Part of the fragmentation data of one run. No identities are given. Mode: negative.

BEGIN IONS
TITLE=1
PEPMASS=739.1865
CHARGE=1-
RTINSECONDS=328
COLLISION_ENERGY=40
113.8384 8
117.0344 13
269.0456 100
300.9674 21
301.0091 30
425.0867 48
515.1306 11
545.1280 57
END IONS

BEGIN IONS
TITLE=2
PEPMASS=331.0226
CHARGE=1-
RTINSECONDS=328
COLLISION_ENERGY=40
116.9956 39
128.9969 55
139.0007 58
143.0102 74
159.0074 66
163.0173 71
166.9957 50
178.9944 45
179.0129 35
182.9887 51
187.0003 86
206.9888 68
207.0096 100
227.0166 49
247.0234 54
267.0302 42
285.0773 70
300.1042 49
END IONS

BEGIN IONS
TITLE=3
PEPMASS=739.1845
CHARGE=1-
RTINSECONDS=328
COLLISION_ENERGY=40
119.8684 7
145.1650 7
203.0988 7
214.8051 8
214.8253 100
269.0462 89
300.9774 24
340.8509 7
425.0876 36
545.1277 36
END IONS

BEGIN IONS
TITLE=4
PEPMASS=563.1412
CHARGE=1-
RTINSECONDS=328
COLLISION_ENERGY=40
117.0347 2
195.0683 3
282.0580 2
295.0651 2
297.0772 9
300.9855 3
323.0604 2
325.0781 4
337.0760 3
353.0669 24
359.1557 2
365.0730 3
383.0754 16
395.0857 2
413.0932 3
443.1053 4
473.1154 4
563.1405 100
END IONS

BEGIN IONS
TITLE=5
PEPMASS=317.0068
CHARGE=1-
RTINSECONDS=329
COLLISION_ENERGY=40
112.9846 100
116.9947 49
128.9946 61
144.9894 58
149.0011 68
164.9958 64
166.9945 37
169.0080 97
172.9866 39
189.0137 44
192.9913 90
212.9980 95
214.9961 30
233.0052 44
253.0136 36
287.0963 35
297.0031 34
317.0054 79
END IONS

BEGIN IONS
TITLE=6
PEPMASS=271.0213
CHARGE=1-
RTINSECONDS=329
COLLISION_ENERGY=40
92.9948 31
111.0064 24
116.0495 37
116.9949 39
128.9956 44
147.0056 65
167.0140 47
182.9895 24
187.0019 24
187.0212 32
202.9959 25
203.0820 100
204.9922 28
207.0245 31
225.0644 39
227.0608 48
230.9911 34
251.0190 26
END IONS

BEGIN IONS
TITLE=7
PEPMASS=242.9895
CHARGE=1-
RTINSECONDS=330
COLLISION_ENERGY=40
78.9990 11
92.9944 11
116.9951 15
128.9957 100
146.9603 33
154.9949 13
159.0073 11
166.9918 18
174.9554 45
175.0603 28
182.9886 20
194.9893 32
199.0002 15
202.9945 26
216.8299 18
222.9843 34
223.0038 22
242.9907 70
END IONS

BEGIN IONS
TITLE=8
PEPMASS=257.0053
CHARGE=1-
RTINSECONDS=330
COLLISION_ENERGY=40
92.9948 19
102.9989 51
104.9948 20
123.0054 29
125.0008 14
128.9960 14
132.9898 23
140.9954 18
142.9919 17
143.0113 25
152.9960 39
168.9906 14
173.0025 44
188.9974 25
193.0085 37
216.9912 39
236.9984 39
257.0067 100
END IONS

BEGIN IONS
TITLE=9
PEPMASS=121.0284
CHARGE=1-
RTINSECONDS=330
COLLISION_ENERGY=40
62.4205 7
62.4236 7
70.9352 6
89.5763 5
121.0284 100
END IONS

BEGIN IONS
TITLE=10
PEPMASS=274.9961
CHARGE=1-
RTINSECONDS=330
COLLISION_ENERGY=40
92.9946 40
120.9898 46
128.9958 55
130.9919 35
140.9957 78
142.9919 33
170.9891 58
171.0076 23
178.9947 27
190.9962 33
206.9898 34
210.9998 33
214.7775 72
214.9941 31
231.0060 47
254.9917 34
255.0138 23
274.9995 100
END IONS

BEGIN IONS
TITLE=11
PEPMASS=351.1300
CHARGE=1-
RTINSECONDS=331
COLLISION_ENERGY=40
59.0126 8
71.0126 6
72.9918 2
75.0075 9
85.0282 9
87.0074 3
89.0233 2
95.0126 3
99.0075 6
101.0596 68
113.0232 14
117.0182 2
175.0237 2
216.7673 2
231.0509 2
249.0613 13
333.1194 3
351.1295 100
END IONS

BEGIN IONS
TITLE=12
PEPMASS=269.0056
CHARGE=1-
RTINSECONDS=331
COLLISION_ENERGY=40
108.9895 21
116.9946 62
132.9895 17
137.0013 16
144.9897 41
152.9974 13
154.9919 16
164.9962 100
180.9928 13
182.9872 25
185.0025 55
200.9989 14
205.0116 24
209.0060 12
220.9874 14
228.9897 25
248.9814 26
249.0048 27
END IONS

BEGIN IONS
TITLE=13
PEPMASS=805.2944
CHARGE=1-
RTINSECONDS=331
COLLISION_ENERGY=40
165.0196 69
180.0454 38
195.0668 71
225.0779 43
300.9677 80
301.0099 100
354.3524 38
711.1456 37
END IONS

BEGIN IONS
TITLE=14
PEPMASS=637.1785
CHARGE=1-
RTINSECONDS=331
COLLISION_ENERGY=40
243.0314 3
271.0291 7
285.0453 2
299.0201 19
300.9656 5
301.0084 8
313.0397 2
314.0435 19
329.0256 4
329.0669 100
637.1792 9
END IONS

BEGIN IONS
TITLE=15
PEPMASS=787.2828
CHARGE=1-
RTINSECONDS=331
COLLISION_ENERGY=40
149.0246 25
164.0482 26
175.0044 32
176.0132 15
190.0264 78
205.0513 63
205.0717 13
217.7702 100
223.0632 17
269.0967 12
300.9991 24
431.9369 13
780.7728 15
END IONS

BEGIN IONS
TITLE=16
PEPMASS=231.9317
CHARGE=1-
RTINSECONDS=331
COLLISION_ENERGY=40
84.0536 24
97.0878 24
99.9252 40
115.9204 40
116.0716 84
116.9956 41
117.9990 71
126.0921 26
141.0168 21
155.9960 31
167.9813 30
168.8819 25
182.9873 26
183.9924 100
187.9427 58
191.9980 39
196.0625 45
211.9880 95
END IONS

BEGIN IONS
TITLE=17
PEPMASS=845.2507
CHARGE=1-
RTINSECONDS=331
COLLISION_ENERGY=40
149.0247 16
158.8370 8
164.0481 11
175.0042 17
176.0119 12
190.0261 53
205.0515 36
211.9456 9
214.0315 40
214.0572 100
223.0615 13
300.9706 27
301.0133 15
END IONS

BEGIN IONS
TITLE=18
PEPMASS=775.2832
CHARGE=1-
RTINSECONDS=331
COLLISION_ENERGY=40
88.8795 23
150.0330 39
165.0565 36
300.9960 100
414.4030 27
590.3672 26
END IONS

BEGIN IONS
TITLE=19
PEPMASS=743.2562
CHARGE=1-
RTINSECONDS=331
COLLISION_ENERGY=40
146.0377 44
149.0247 52
150.0333 64
159.0995 25
164.0491 48
165.0558 36
175.0052 32
177.0555 44
179.0729 36
190.0289 73
205.0536 100
301.0089 81
367.1097 85
511.5535 29
END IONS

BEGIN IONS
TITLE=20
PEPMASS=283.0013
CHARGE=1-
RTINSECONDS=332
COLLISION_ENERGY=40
96.9589 100
102.9848 9
109.0160 7
128.9951 5
154.9937 5
159.0057 10
166.9925 7
170.9866 5
179.0142 10
194.9872 11
198.9832 5
203.1283 9
214.9960 6
216.8764 7
222.9813 11
242.9916 8
262.9939 10
283.0022 39
END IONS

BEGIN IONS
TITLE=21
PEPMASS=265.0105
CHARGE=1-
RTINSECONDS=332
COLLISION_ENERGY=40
128.9947 35
137.0029 25
156.9916 38
161.0034 26
163.0389 27
176.9985 52
178.9921 49
180.9926 32
184.9853 35
193.0529 25
197.0053 32
204.9913 74
215.0837 46
216.9894 100
221.0844 26
224.9977 82
244.9872 81
245.0099 74
END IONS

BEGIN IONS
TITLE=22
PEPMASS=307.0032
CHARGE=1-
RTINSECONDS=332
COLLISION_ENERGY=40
59.0126 100
71.0126 41
89.0232 90
96.9586 28
98.9557 34
101.0231 29
113.0243 25
116.9946 45
119.0337 40
127.0768 25
128.9956 35
152.9955 38
182.9893 48
202.9937 32
243.0086 31
266.9922 25
286.9987 25
307.0015 72
END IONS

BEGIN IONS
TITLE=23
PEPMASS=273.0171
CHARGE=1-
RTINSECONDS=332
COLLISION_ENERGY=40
92.9946 82
116.9946 31
118.9937 20
128.9949 57
142.9917 36
149.0013 57
166.9942 20
169.0076 100
185.0044 26
189.0173 57
204.9930 37
208.9839 60
209.0244 20
212.9984 36
232.9875 60
233.0094 33
252.9942 38
253.0180 44
END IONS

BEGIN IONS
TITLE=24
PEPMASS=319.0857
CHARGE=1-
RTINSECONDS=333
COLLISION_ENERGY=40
57.0333 9
96.9589 100
109.0159 7
110.0235 10
116.0492 6
116.9959 4
128.9948 7
151.1138 4
166.9919 8
194.9868 12
195.1387 14
203.0820 19
214.9929 15
234.9997 7
239.1286 34
283.0720 17
301.0878 9
319.0855 63
END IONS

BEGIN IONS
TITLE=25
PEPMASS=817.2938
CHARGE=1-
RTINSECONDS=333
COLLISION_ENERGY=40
87.1137 10
115.8376 9
129.0344 10
195.0678 11
214.2478 100
214.2741 50
301.0017 35
337.7750 10
393.2625 10
END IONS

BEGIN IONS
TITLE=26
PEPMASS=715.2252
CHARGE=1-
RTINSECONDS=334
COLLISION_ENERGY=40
56.0380 11
102.1228 11
121.0296 10
160.0543 31
167.0351 25
175.0776 22
197.0468 23
216.8026 100
301.0027 23
311.0825 41
329.1400 15
341.0879 59
359.1506 16
362.7465 12
427.1656 11
584.4686 11
612.0903 12
671.2420 36
END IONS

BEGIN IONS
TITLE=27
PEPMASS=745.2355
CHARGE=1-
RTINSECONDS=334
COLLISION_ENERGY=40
69.9689 23
77.9433 24
133.9641 24
175.0769 26
178.9460 23
197.0468 26
242.7534 26
247.9164 24
264.1996 30
300.9361 31
301.0018 87
341.0923 100
359.1542 37
373.3713 24
374.1173 28
710.0888 25
END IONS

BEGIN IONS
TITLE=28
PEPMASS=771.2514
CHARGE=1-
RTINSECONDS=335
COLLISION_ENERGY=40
53.8975 22
127.0242 21
149.0249 27
190.0279 41
191.0358 37
205.0525 54
300.9787 53
301.0141 35
353.0939 25
359.1535 39
367.0613 19
367.1027 100
489.1958 24
637.2627 25
714.6884 26
END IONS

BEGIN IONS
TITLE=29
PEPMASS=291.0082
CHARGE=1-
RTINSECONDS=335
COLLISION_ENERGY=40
116.9946 35
155.1072 33
166.9919 60
171.1020 35
186.9987 100
202.9928 22
204.9890 28
207.0056 46
214.9245 31
214.9508 16
217.1077 44
223.1001 16
227.0150 14
230.9867 19
250.9963 33
270.9842 24
271.0107 18
291.0124 86
END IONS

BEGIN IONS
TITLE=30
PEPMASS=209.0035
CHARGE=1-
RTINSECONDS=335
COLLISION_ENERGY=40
92.9946 14
104.9945 3
118.9915 4
125.0008 3
140.9948 6
142.9918 7
145.0072 6
149.0598 3
161.0014 4
164.0835 35
165.0913 100
168.9901 3
173.0964 5
180.9898 4
188.9967 9
191.1072 44
194.0215 3
209.0038 11
END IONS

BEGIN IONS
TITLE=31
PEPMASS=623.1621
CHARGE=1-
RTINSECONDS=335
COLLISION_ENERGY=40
59.0130 7
151.0042 7
215.9834 32
216.0098 17
243.0289 23
255.0327 12
271.0254 36
281.7326 5
285.0443 9
299.0199 32
300.0278 38
300.9786 11
314.0426 44
315.0511 81
412.9867 5
555.1341 5
623.1614 100
END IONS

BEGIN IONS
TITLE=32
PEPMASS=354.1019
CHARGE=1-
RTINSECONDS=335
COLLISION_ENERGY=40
73.0106 36
101.0608 3
109.0106 12
111.0273 8
123.0082 5
124.0157 31
129.0369 100
139.0392 44
156.1738 3
198.0100 3
205.9950 3
217.9887 17
233.9599 3
249.0625 9
267.0691 34
301.0036 4
339.0875 4
354.1038 38
END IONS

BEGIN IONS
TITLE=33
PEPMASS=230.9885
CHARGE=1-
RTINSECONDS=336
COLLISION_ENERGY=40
94.9927 7
116.9946 42
120.9893 6
140.9953 8
142.9932 6
144.9896 15
147.0054 10
154.9917 11
163.0014 9
166.9936 9
171.0075 8
182.9873 42
183.0074 8
190.9955 24
202.9955 6
210.9841 49
211.0026 23
230.9908 100
END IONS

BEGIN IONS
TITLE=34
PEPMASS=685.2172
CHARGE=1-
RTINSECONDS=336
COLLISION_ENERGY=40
59.0131 11
132.0222 25
134.0380 8
160.0154 66
160.0541 21
161.0616 10
167.0364 29
175.0390 92
175.0772 16
193.0518 13
214.9006 100
234.7613 8
300.9696 11
301.0079 14
311.0775 72
329.1443 23
641.2377 24
685.2170 28
END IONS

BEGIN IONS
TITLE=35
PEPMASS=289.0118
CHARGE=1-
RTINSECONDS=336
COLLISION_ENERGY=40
92.9944 39
111.0051 47
116.9948 80
128.9958 71
135.0052 43
144.9897 45
154.9919 68
164.9965 100
180.9927 40
185.0025 70
200.9970 46
205.0114 64
225.0162 59
228.9902 40
240.9885 46
248.9999 53
268.9867 42
269.0127 43
END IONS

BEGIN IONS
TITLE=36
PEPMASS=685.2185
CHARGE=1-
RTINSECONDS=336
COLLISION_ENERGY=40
59.0130 12
123.0452 13
132.0222 29
134.0371 14
152.0121 12
153.0201 18
160.0160 99
160.0539 21
167.0344 45
175.0396 100
175.0777 17
193.0528 14
300.9752 15
301.0075 13
311.0767 93
329.1429 17
641.2352 39
685.2216 35
END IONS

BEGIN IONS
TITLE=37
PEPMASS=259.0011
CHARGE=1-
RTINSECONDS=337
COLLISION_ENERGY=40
96.9598 6
116.9958 6
142.9915 8
154.9915 100
171.0076 7
174.9980 75
190.9945 19
192.9886 37
195.0047 21
199.0030 9
210.9837 6
217.2187 8
218.9898 22
219.0097 8
230.9891 6
238.9939 24
239.0159 6
259.0047 46
END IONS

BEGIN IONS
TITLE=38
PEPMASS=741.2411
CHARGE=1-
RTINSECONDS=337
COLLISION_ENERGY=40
149.0245 23
150.0322 30
159.0466 21
160.0542 47
162.0328 22
175.0046 32
175.0778 26
176.0128 42
177.0567 27
190.0260 71
191.0365 43
205.0506 100
223.0620 20
300.9997 31
329.1452 50
367.1034 83
647.0786 18
697.2591 32
END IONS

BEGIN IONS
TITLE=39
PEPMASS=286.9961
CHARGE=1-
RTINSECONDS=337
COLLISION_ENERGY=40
59.0127 13
92.9956 12
116.9946 76
140.9966 12
154.9917 49
178.9947 21
182.9869 100
190.9932 14
199.0022 12
202.9931 64
206.9899 17
214.8503 38
218.9897 22
222.9988 23
226.9951 20
247.0036 19
266.9925 25
287.0004 42
END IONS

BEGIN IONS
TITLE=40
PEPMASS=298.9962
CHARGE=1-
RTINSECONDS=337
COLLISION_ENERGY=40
116.9949 72
128.9947 44
147.0052 53
151.0166 53
154.9955 57
166.9944 68
170.9870 67
175.0010 81
182.9880 48
190.9930 61
194.9893 100
195.0094 85
197.0021 48
214.9960 95
218.9876 58
238.9955 52
278.9928 63
284.0368 49
END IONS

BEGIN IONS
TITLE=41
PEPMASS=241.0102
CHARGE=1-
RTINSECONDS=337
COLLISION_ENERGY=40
92.9948 12
104.9947 19
116.9947 32
137.0012 65
144.9903 11
152.9954 22
154.9919 75
157.0075 76
172.9866 13
173.0037 22
177.0160 29
180.9927 35
192.9919 26
200.9975 47
216.1397 20
220.9865 100
221.0060 45
241.0131 80
END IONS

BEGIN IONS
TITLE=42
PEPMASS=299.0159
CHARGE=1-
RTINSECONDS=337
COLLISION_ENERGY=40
116.9946 55
128.9950 47
147.0053 57
151.0186 51
154.9952 46
166.9942 71
170.9870 59
175.0027 90
182.9896 53
190.9936 63
194.9890 81
195.0091 82
197.0023 46
214.9959 100
218.9881 60
238.9963 55
278.9926 61
284.0364 51
END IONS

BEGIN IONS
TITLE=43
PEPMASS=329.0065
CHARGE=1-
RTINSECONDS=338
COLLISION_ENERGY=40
121.0299 22
159.0446 37
160.0522 100
161.0034 22
161.0599 30
163.0415 21
175.0758 79
176.9968 30
178.0654 20
204.9936 28
224.9968 36
240.9894 23
245.0058 24
268.9888 20
271.0258 26
299.0242 36
301.0023 29
314.0442 27
END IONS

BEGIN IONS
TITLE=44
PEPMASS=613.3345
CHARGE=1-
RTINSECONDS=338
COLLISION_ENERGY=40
59.0130 29
150.0323 12
163.0411 16
173.0929 15
190.0283 38
191.0355 17
193.0521 18
205.0503 48
206.0599 31
221.0821 39
223.0632 19
250.0497 20
265.0711 100
300.9711 18
347.0795 25
535.3096 23
553.3259 18
595.3342 16
END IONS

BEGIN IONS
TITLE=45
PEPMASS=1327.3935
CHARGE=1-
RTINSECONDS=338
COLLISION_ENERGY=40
119.0121 22
121.0283 16
149.0227 33
163.0375 11
164.0460 26
175.0025 47
190.0268 100
205.0498 84
223.0602 42
265.0714 26
289.0712 13
300.9744 22
301.0135 18
795.2281 17
879.2589 18
897.2642 12
1103.3313 78
1327.3973 16
END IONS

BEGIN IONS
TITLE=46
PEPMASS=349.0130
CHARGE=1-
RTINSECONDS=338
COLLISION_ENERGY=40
99.0450 42
128.9970 50
135.0071 36
140.9949 53
156.9918 45
161.0016 73
176.9964 70
178.9946 46
181.0078 90
197.0049 42
201.0167 44
204.9913 95
216.9921 51
218.1289 77
224.9968 100
245.0071 70
265.0149 36
329.0106 41
END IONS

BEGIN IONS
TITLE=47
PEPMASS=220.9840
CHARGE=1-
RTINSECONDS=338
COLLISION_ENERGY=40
104.9946 17
116.9947 12
132.9896 5
137.0011 9
152.9953 10
154.9917 78
160.9868 5
162.0314 40
170.9869 8
173.0037 8
177.0553 7
180.9929 18
181.0117 6
188.0476 8
192.9892 14
200.9993 18
201.0183 5
220.9866 100
END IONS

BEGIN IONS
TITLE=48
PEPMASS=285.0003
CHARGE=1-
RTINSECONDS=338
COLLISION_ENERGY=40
116.9945 38
128.9955 57
132.9895 49
146.9865 41
152.9959 50
154.9919 57
161.0031 34
178.9920 66
180.9926 52
181.0099 30
200.9991 30
216.9895 98
220.9858 44
221.0066 33
224.9985 39
244.9874 100
264.9949 88
268.9428 33
END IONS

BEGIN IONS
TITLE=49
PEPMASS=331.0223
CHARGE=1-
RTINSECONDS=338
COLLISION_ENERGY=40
139.0006 41
143.0123 49
159.0055 58
163.0170 63
166.9953 46
178.9943 93
179.0136 46
187.0008 80
194.9895 47
195.0661 43
206.9887 66
207.0096 100
226.9921 62
227.0163 44
247.0020 48
247.0236 43
267.0307 47
290.9936 46
END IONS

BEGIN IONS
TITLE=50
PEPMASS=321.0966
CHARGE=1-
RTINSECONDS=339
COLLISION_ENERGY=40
92.9957 7
128.9953 15
133.0284 7
134.0361 20
147.0805 18
156.9897 9
160.0159 19
161.0238 9
165.0913 24
175.0393 24
176.9984 12
191.1072 28
193.0495 11
197.0025 13
209.1181 22
216.9888 7
253.1082 100
321.0984 52
END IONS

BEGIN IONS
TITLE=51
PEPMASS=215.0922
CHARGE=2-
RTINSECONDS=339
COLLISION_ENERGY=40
116.9945 25
121.0280 5
125.0962 5
128.9946 36
144.9896 6
147.0053 7
149.0025 4
151.0185 4
154.9952 6
166.9919 70
167.0120 5
170.9885 5
171.1018 51
175.0004 14
187.0010 9
194.9890 100
195.0083 25
215.0920 67
END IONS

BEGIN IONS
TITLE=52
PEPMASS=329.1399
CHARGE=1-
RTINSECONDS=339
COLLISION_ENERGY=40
159.0444 21
160.0521 53
161.0602 18
173.0603 8
175.0758 39
176.9972 9
177.0551 12
178.0631 16
204.9910 11
217.1704 9
224.9974 13
240.9896 11
245.0069 10
268.9886 9
283.1166 8
299.0233 9
314.0432 8
329.1398 100
END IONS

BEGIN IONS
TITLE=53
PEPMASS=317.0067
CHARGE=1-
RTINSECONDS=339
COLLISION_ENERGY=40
112.9844 100
116.9946 26
128.9949 19
144.9898 21
149.0029 16
164.9957 31
169.0071 31
181.1225 19
185.0022 16
192.9931 29
207.1023 22
212.9968 41
225.1127 44
233.0054 24
243.1239 42
253.0131 18
256.9881 17
317.0093 39
END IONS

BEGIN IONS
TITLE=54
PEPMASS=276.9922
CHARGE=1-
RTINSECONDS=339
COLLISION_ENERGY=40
116.9961 9
128.9970 7
140.9948 12
161.0039 11
168.9926 12
188.9970 23
190.9948 9
192.9891 100
196.9874 7
209.0037 14
212.9964 39
216.9914 29
228.9893 18
236.9993 24
256.9881 28
257.0138 13
262.0474 10
276.9948 31
END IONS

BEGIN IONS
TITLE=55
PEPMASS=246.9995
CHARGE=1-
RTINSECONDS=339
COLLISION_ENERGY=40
116.9946 14
118.9918 10
119.0105 12
128.9950 13
130.9915 27
132.9897 13
140.9948 25
178.9924 67
180.9917 11
187.0006 15
198.9830 12
199.0013 30
206.9897 61
207.0090 21
214.8035 21
226.9944 61
227.0161 15
247.0031 100
END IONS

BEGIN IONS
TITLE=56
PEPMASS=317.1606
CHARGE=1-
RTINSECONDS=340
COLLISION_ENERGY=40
112.9844 100
116.9961 27
144.9898 20
164.9962 31
169.0076 30
181.1223 22
192.9934 37
199.1337 21
207.1025 26
212.9967 37
225.1129 50
228.9896 21
233.0058 23
243.1235 51
256.9886 20
276.9955 20
296.9991 21
317.1646 95
END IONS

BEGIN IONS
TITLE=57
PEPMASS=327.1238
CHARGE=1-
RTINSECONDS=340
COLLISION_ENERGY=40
121.0295 8
147.0457 7
175.0410 8
183.0076 8
214.8056 25
218.9894 11
261.0558 10
266.9919 9
267.0667 11
269.0825 9
279.0661 23
283.1029 7
294.0900 13
297.0774 57
297.1146 7
309.1139 25
312.1008 33
327.1285 100
END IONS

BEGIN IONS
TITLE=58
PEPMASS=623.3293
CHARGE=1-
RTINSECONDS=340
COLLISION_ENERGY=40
59.0127 28
108.9636 15
182.0554 11
215.7731 68
215.7992 55
248.8839 12
271.0288 38
299.0248 37
300.0315 40
300.9978 37
308.0765 12
314.0475 38
315.0505 100
363.1598 18
519.3253 34
537.3325 16
END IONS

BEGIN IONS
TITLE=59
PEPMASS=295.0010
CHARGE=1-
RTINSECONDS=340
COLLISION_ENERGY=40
116.9953 10
140.9947 16
166.9938 9
168.9916 16
171.0065 14
178.9922 25
182.9877 11
190.9933 13
206.9870 41
216.2195 9
223.0608 13
226.9927 16
227.1286 12
230.9896 9
234.9803 26
254.9863 22
274.9908 21
295.0022 100
END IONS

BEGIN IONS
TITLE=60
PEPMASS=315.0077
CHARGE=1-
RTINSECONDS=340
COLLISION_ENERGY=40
116.9945 19
171.0058 25
178.9929 18
182.9880 11
190.9930 13
191.0129 25
206.9878 20
211.0175 15
213.0158 11
219.2067 12
230.9859 11
234.9803 23
254.9870 21
266.9841 10
274.9933 17
294.9848 11
295.0081 17
315.0087 100
END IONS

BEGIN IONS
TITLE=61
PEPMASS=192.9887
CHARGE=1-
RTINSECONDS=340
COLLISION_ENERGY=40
104.9945 2
116.9946 3
117.0336 2
132.9894 4
134.0362 61
137.0233 4
144.9896 7
149.0598 11
149.0963 5
150.0313 2
152.9958 7
153.0147 2
164.9962 3
172.9846 7
173.0022 6
173.0210 2
178.0263 23
192.9890 100
END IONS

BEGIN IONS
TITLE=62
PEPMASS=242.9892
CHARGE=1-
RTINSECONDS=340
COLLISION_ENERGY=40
116.9947 14
128.9956 94
130.9914 16
146.9603 32
146.9864 12
152.9960 18
154.9943 10
156.9895 9
166.9921 21
174.9555 46
182.9896 11
194.9874 37
202.9961 24
216.8765 12
222.9844 38
223.0033 22
225.1126 11
242.9913 100
END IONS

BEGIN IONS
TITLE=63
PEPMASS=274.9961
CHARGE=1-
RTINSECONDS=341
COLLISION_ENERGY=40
92.9947 34
120.9896 93
128.9956 18
140.9956 55
142.9917 19
161.0023 100
170.9892 27
178.9924 30
190.9961 19
206.9902 31
211.0025 26
214.9935 20
217.0751 23
226.9940 17
231.0065 44
234.9845 21
235.0039 20
254.9917 39
END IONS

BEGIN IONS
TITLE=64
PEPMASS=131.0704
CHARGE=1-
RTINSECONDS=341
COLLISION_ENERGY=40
57.7829 59
60.5990 65
62.3570 100
END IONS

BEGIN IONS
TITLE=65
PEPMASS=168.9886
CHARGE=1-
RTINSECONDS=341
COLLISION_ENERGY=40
68.9943 3
70.9930 1
92.9944 5
97.0652 1
99.0038 3
104.9947 2
119.0099 3
120.9896 6
121.0083 2
125.0961 3
128.9946 44
129.0158 2
140.9953 4
148.9864 5
149.0026 19
149.0414 1
168.9906 100
END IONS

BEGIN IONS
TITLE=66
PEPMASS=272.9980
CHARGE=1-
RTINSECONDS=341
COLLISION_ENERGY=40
92.9946 17
116.9946 27
128.9947 33
142.9921 13
149.0012 48
166.9921 30
169.0075 100
185.0043 16
189.0166 34
204.9901 30
205.0478 81
212.9977 27
217.1295 21
232.9870 55
233.0071 29
252.9939 30
253.0185 22
273.0017 29
END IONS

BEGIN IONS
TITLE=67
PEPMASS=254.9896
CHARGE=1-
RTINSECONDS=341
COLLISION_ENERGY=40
92.9947 29
104.9946 28
128.9949 40
140.9946 27
142.9916 44
151.0169 49
166.9941 56
170.9885 72
178.9923 37
187.0015 25
190.9932 33
194.9892 78
195.0082 24
206.9893 50
214.9934 100
215.0150 27
235.0026 53
254.9900 83
END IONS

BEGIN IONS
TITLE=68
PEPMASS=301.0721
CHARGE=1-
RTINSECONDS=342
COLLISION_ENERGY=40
116.9946 7
128.9949 12
156.9901 9
166.9920 7
176.9963 21
194.9872 8
197.0027 24
217.0117 10
232.9874 8
239.0352 6
243.0298 10
257.0461 8
260.9825 7
269.0457 14
280.9886 9
285.0405 29
286.0485 48
301.0759 100
END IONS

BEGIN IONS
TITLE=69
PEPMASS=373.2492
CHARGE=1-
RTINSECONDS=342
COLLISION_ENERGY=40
109.0269 7
121.0284 10
146.0365 8
147.0443 29
148.0523 6
159.0443 9
160.0521 10
161.0601 8
175.0757 11
178.0631 4
209.1291 7
213.8485 9
268.0741 4
283.0975 12
284.1055 23
299.1285 7
329.1396 100
373.2527 14
END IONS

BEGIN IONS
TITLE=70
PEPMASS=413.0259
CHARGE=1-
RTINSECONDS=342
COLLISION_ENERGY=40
59.0128 28
92.9955 24
152.9975 24
185.0036 54
200.9992 47
205.0082 72
216.9917 30
221.0051 26
225.0173 51
228.9933 35
240.9915 33
249.0020 59
269.0086 32
289.0170 30
293.0504 40
300.9920 49
393.0153 29
413.0256 100
END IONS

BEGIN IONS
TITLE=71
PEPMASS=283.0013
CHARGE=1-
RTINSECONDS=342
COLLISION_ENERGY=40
116.9947 7
128.9948 12
154.9919 13
156.9900 8
159.0051 13
166.9933 14
174.9986 7
178.9933 11
179.0133 15
194.9872 26
198.9998 8
209.0794 10
214.9929 16
216.9884 13
222.9814 23
242.9867 23
262.9933 29
283.0036 100
END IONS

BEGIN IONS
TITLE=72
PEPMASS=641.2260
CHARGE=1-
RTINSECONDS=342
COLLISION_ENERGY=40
138.0326 22
153.0560 36
166.0276 37
168.0438 58
176.0126 34
178.0278 21
181.0520 34
191.0354 19
192.0446 43
193.0144 24
207.0680 62
208.0403 53
216.9150 77
216.9419 45
223.0599 100
301.0043 20
576.3679 19
641.2241 91
END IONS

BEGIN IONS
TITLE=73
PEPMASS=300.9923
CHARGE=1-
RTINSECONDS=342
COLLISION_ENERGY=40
128.9950 19
156.9899 13
176.9963 28
194.9869 12
197.0028 35
215.0338 12
217.0117 16
232.9831 15
243.0299 23
257.0460 18
260.9827 12
268.0383 11
269.0459 30
271.0250 11
280.9898 16
285.0406 60
286.0486 100
300.9966 78
END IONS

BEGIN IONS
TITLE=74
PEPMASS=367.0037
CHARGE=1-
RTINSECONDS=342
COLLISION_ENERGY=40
128.9954 60
152.9973 43
178.9924 100
194.9870 72
198.9985 68
214.9955 47
215.0594 46
219.0077 39
222.9841 42
242.9911 68
262.9984 72
278.0625 45
306.0577 38
321.0770 92
336.1019 67
337.0732 54
352.0995 44
367.0022 81
END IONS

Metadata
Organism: Triticum aestivum
Acquired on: Thermo Q Exactive HF-X Orbitrap
Study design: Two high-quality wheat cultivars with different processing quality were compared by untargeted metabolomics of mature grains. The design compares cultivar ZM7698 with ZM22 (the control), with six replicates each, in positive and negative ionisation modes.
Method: negative polarity, C18
Material: grain
Strain: Zhoumai 22
Extract: 80% methanol
Run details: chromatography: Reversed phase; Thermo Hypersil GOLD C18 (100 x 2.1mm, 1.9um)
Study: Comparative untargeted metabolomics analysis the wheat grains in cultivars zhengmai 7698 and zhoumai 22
